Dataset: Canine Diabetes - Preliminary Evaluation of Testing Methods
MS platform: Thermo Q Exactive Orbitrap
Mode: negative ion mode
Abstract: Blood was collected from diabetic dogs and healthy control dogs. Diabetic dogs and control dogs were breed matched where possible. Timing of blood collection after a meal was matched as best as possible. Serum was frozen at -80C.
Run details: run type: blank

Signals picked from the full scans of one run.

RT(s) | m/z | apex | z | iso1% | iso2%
323 | 180.8810 | 3.0e4 | - | - | -
323 | 136.9098 | 2.7e4 | - | - | -
324 | 229.9633 | 3.0e4 | - | - | -
324 | 91.0261 | 2.5e4 | - | - | -
324 | 170.9215 | 2.5e4 | - | - | -
325 | 90.9802 | 2.6e4 | - | - | -
328 | 88.8992 | 1.3e5 | - | - | -
328 | 89.0749 | 1.1e5 | - | - | -
328 | 89.0766 | 9.4e4 | - | - | -
328 | 88.9010 | 7.6e4 | - | - | -
328 | 128.0354 | 2.6e4 | - | - | -
328 | 244.9284 | 3.0e4 | - | - | -
330 | 89.0748 | 1.3e5 | - | - | -
330 | 88.8994 | 1.2e5 | - | - | -
330 | 115.0401 | 2.6e4 | - | - | -
332 | 440.8855 | 2.5e4 | - | - | -
334 | 127.9989 | 2.9e4 | - | - | -
334 | 340.9372 | 3.7e4 | - | - | -
334 | 256.9008 | 3.6e4 | - | - | -
335 | 316.9474 | 3.0e4 | - | - | -
335 | 419.9064 | 2.6e4 | - | - | -
336 | 89.0749 | 1.3e5 | - | - | -
336 | 88.8992 | 1.3e5 | - | - | -
336 | 446.8996 | 2.7e4 | - | - | -
337 | 89.0768 | 5.6e4 | - | - | -
337 | 116.0352 | 2.4e4 | - | - | -
337 | 464.9084 | 2.4e4 | - | - | -
337 | 170.8334 | 2.7e4 | - | - | -
338 | 524.8633 | 3.0e4 | - | - | -
338 | 118.9922 | 2.5e4 | - | - | -
340 | 89.0752 | 1.3e5 | - | - | -
340 | 88.8988 | 1.0e5 | - | - | -
340 | 88.9012 | 8.2e4 | - | - | -
342 | 88.8993 | 9.4e4 | - | - | -
343 | 90.9797 | 2.7e4 | - | - | -
343 | 89.0767 | 8.5e4 | - | - | -
345 | 524.8632 | 2.8e4 | - | - | -
346 | 88.8985 | 4.6e4 | - | - | -
346 | 89.0756 | 7.6e4 | - | - | -
346 | 88.9012 | 4.9e4 | - | - | -
346 | 90.9805 | 2.9e4 | - | - | -
349 | 197.8080 | 2.8e4 | - | - | -
349 | 126.0197 | 2.6e4 | - | - | -
350 | 89.0749 | 8.2e4 | - | - | -
350 | 189.9992 | 6.9e4 | - | - | -
350 | 88.9012 | 4.9e4 | - | - | -
350 | 88.8993 | 7.1e4 | - | - | -
350 | 89.0767 | 4.9e4 | - | - | -
351 | 196.9410 | 2.4e4 | - | - | -
352 | 94.9715 | 3.0e4 | - | - | -
352 | 92.0067 | 1.6e5 | - | - | -
353 | 100.9879 | 9.6e4 | - | - | -
354 | 115.0036 | 2.9e4 | - | - | -
354 | 134.0095 | 3.0e4 | - | - | -
354 | 174.0043 | 5.7e4 | - | - | -
355 | 316.9478 | 2.5e4 | - | - | -
355 | 89.0752 | 1.1e5 | - | - | -
355 | 88.8988 | 6.2e4 | - | - | -
355 | 92.0251 | 1.0e5 | - | - | -
356 | 100.9879 | 9.2e4 | - | - | -
356 | 88.9012 | 7.2e4 | - | - | -
356 | 88.8994 | 5.3e4 | - | - | -
357 | 100.9879 | 8.4e4 | - | - | -
357 | 149.0091 | 7.1e4 | - | - | -
357 | 256.9007 | 2.5e4 | - | - | -
358 | 92.0250 | 1.3e5 | - | - | -
358 | 204.0148 | 3.0e4 | - | - | -
358 | 89.0748 | 8.0e4 | - | - | -
359 | 88.8995 | 8.5e4 | - | - | -
359 | 101.0072 | 6.3e4 | - | - | -
359 | 75.0082 | 1.6e5 | - | - | -
359 | 103.9988 | 2.7e4 | - | - | -
360 | 162.0044 | 3.1e4 | - | - | -
360 | 127.9993 | 7.3e4 | - | - | -
361 | 201.0151 | 7.8e4 | - | - | -
361 | 150.9828 | 2.6e4 | - | - | -
361 | 92.0250 | 1.4e5 | - | - | -
363 | 89.0750 | 1.1e5 | - | - | -
364 | 89.0772 | 4.0e4 | - | - | -
364 | 88.8992 | 1.0e5 | - | - | -
364 | 155.0099 | 9.1e4 | - | - | -
364 | 143.0098 | 2.8e4 | - | - | -
365 | 92.0250 | 1.6e5 | - | - | -
365 | 88.9013 | 5.4e4 | - | - | -
366 | 88.9655 | 1.5e5 | - | - | -
366 | 132.0303 | 1.6e5 | - | - | -
366 | 92.0250 | 1.6e5 | - | - | -
366 | 148.0252 | 1.4e5 | 1 | 5 | -
366 | 115.9990 | 8.8e4 | - | - | -
368 | 89.0099 | 1.5e5 | - | - | -
368 | 100.9880 | 6.7e4 | - | - | -
368 | 146.0096 | 1.1e5 | - | - | -
369 | 88.8992 | 6.4e4 | - | - | -
369 | 211.9811 | 6.1e4 | - | - | -
369 | 89.0749 | 5.7e4 | - | - | -
369 | 89.0110 | 1.2e5 | - | - | -
369 | 90.9803 | 2.8e4 | - | - | -
371 | 92.0066 | 1.6e5 | - | - | -
371 | 158.0094 | 7.9e4 | - | - | -
371 | 109.0042 | 4.3e4 | - | - | -
